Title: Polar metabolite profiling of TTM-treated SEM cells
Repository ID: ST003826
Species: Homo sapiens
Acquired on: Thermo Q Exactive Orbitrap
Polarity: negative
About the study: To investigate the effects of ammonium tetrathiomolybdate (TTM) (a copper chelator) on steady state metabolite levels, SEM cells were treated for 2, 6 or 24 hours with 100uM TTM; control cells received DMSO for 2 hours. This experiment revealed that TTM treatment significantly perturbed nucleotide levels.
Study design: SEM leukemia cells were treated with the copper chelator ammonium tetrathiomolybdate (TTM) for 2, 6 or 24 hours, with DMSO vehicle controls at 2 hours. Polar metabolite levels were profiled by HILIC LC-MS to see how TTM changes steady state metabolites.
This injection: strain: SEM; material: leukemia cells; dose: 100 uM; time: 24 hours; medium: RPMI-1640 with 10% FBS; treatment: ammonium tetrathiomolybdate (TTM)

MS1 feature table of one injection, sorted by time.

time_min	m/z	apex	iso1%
9.59	281.030	4.3e5	-
9.59	156.030	2.8e5	-
9.61	273.025	1.8e6	-
9.61	267.014	1.0e6	-
9.61	351.073	9.2e5	-
9.61	351.057	8.9e5	-
9.61	259.984	7.1e5	-
9.61	401.072	5.1e5	-
9.61	258.061	4.6e5	-
9.61	267.072	3.4e5	-
9.61	249.025	3.1e5	-
9.61	160.061	2.2e5	-
9.63	308.067	2.3e6	-
9.63	244.059	2.2e6	-
9.63	130.051	1.3e6	-
9.63	115.040	9.4e5	-
9.63	396.970	8.6e5	-
9.63	394.938	5.3e5	-
9.63	260.992	4.2e5	-
9.63	311.040	4.0e5	-
9.63	169.050	3.9e5	-
9.63	331.030	3.6e5	-
9.63	163.073	3.6e5	-
9.63	458.039	3.5e5	-
9.63	110.991	3.1e5	-
9.63	260.041	3.0e5	-
9.63	347.042	2.7e5	-
9.65	182.058	3.1e6	-
9.65	234.061	2.6e6	11
9.65	159.030	1.9e6	-
9.65	403.051	1.1e6	-
9.65	214.035	1.0e6	-
9.65	181.014	8.9e5	-
9.65	183.029	8.4e5	-
9.65	345.046	8.3e5	-
9.65	137.024	7.2e5	-
9.65	143.035	6.8e5	-
9.65	238.035	5.2e5	-
9.65	397.099	5.0e5	-
9.65	417.067	4.7e5	-
9.65	186.040	4.5e5	-
9.65	116.035	4.2e5	-
9.65	423.114	3.9e5	-
9.65	333.082	3.7e5	-
9.65	143.071	3.6e5	-
9.65	152.011	3.5e5	-
9.65	394.070	3.4e5	-
9.65	340.067	3.2e5	-
9.65	151.040	3.1e5	-
9.65	385.041	2.9e5	-
9.65	404.083	2.9e5	-
9.65	166.051	2.4e5	-
9.65	114.056	2.4e5	-
9.67	334.076	2.9e6	-
9.67	122.985	2.7e5	-
9.67	361.041	2.4e5	-
9.69	137.040	2.0e6	-
9.69	686.123	8.5e5	-
9.69	525.036	8.1e5	-
9.69	220.082	3.9e5	-
9.69	399.057	3.4e5	-
9.69	280.046	2.9e5	-
9.71	132.030	1.4e6	-
9.71	251.024	1.2e6	-
9.71	271.056	1.1e6	-
9.71	326.109	5.8e5	-
9.71	435.058	3.5e5	-
9.73	447.058	8.6e5	-
9.73	334.059	4.0e5	-
9.75	232.046	1.0e6	-
9.75	465.069	9.1e5	-
9.75	364.057	8.7e5	-
9.75	237.003	4.3e5	-
9.75	362.041	3.8e5	-
9.75	272.054	3.7e5	-
9.75	372.057	2.9e5	-
9.75	332.030	2.8e5	-
9.75	209.056	2.6e5	-
9.75	157.087	2.5e5	-
9.75	197.056	2.3e5	-
9.75	167.994	2.2e5	-
9.76	398.053	8.6e5	-
9.76	166.014	5.7e5	-
9.76	717.065	4.0e5	-
9.76	523.074	2.9e5	-
9.76	200.997	2.6e5	-
9.76	475.053	2.4e5	-
9.76	463.053	2.3e5	-
9.78	289.056	3.3e6	13
9.78	365.053	3.3e6	11
9.78	425.002	2.1e6	-
9.78	333.027	9.0e5	-
9.78	374.086	8.9e5	-
9.78	118.998	8.9e5	-
9.78	294.993	6.2e5	-
9.78	383.046	4.2e5	-
9.78	412.034	3.8e5	-
9.78	422.003	3.0e5	-
9.78	687.125	2.8e5	-
9.78	364.039	2.5e5	-
9.80	390.036	1.2e6	-
9.80	332.062	1.0e6	31
9.80	213.001	8.6e5	-
9.80	421.002	3.7e5	-
9.80	217.016	3.3e5	-
9.80	278.051	2.2e5	-
9.82	362.053	1.1e6	-
9.82	176.056	6.3e5	-
9.82	144.030	5.4e5	-
9.82	477.068	4.1e5	-
9.82	209.009	3.4e5	-
9.82	354.046	3.4e5	-
9.82	493.063	3.4e5	-
9.82	338.072	2.2e5	-
9.82	427.009	2.0e5	-
9.84	363.036	2.2e6	-
9.84	405.028	2.1e6	-
9.84	257.981	1.2e6	-
9.84	72.993	6.9e5	-
9.84	314.957	3.1e5	-
9.86	426.022	3.4e6	13
9.86	230.030	1.3e6	-
9.86	566.113	7.0e5	-
9.86	126.019	6.9e5	-
9.86	461.074	6.8e5	-
9.86	502.981	5.2e5	-
9.86	487.099	4.4e5	-
9.86	273.072	3.3e5	-
9.88	319.030	1.6e6	-
9.88	363.072	1.5e6	-
9.88	80.974	8.2e5	-
9.88	440.112	7.2e5	-
9.88	337.041	5.4e5	-
9.88	78.959	3.6e5	-
9.88	446.033	3.3e5	-
9.88	290.088	2.7e5	-
9.88	151.040	2.1e5	-
9.90	185.009	1.8e6	-
9.90	218.066	7.9e5	-
9.90	111.045	5.3e5	-
9.90	435.078	4.8e5	-
9.90	469.083	4.5e5	-
9.90	341.109	2.9e5	-
9.92	125.024	2.8e6	-
9.92	248.077	5.8e5	-
9.92	88.040	5.2e5	-
9.92	327.035	4.8e5	-
9.94	119.035	1.6e6	-
9.94	220.046	8.8e5	-
9.94	160.025	7.1e5	-
9.94	469.119	6.9e5	-
9.94	123.045	3.0e5	-
9.94	249.050	2.7e5	-
9.94	255.050	2.4e5	-
9.96	223.045	3.2e6	9
9.96	414.067	1.5e6	27
9.96	325.067	3.4e5	-
9.96	385.041	3.2e5	-
9.96	358.050	3.0e5	-
9.96	479.103	2.6e5	-
9.96	465.088	2.3e5	-
9.98	204.051	1.4e6	-
9.98	442.120	6.7e5	-
9.98	336.109	3.4e5	-
9.98	186.953	2.9e5	-
9.98	434.094	2.5e5	-
9.99	337.105	1.4e6	-
9.99	375.074	1.0e6	-
9.99	145.050	6.1e5	-
9.99	302.533	5.7e5	-
9.99	322.044	3.4e5	-
9.99	431.083	3.0e5	-
9.99	318.046	2.2e5	-
10.01	222.061	3.3e6	8
10.01	329.051	1.7e6	-
10.01	285.025	9.4e5	-
10.01	428.064	7.3e5	-
10.01	284.041	5.7e5	-
10.01	347.122	5.6e5	-
10.01	268.029	5.6e5	-
10.01	237.124	5.5e5	-
10.01	308.079	5.2e5	-
10.01	348.056	4.5e5	-
10.01	323.028	4.3e5	-
10.01	254.030	3.9e5	-
10.01	368.062	3.9e5	-
10.01	421.062	2.8e5	-
10.01	613.141	2.7e5	-
10.01	169.050	2.6e5	-
10.01	86.025	2.3e5	-
10.03	439.109	3.3e6	-
10.03	357.046	1.7e6	-
10.03	423.078	1.3e6	-
10.03	276.072	1.1e6	-
10.03	257.030	1.0e6	-
10.03	353.072	9.4e5	-
10.03	286.056	9.2e5	-
10.03	386.072	5.5e5	-
10.03	279.072	4.4e5	-
10.03	338.089	4.4e5	-
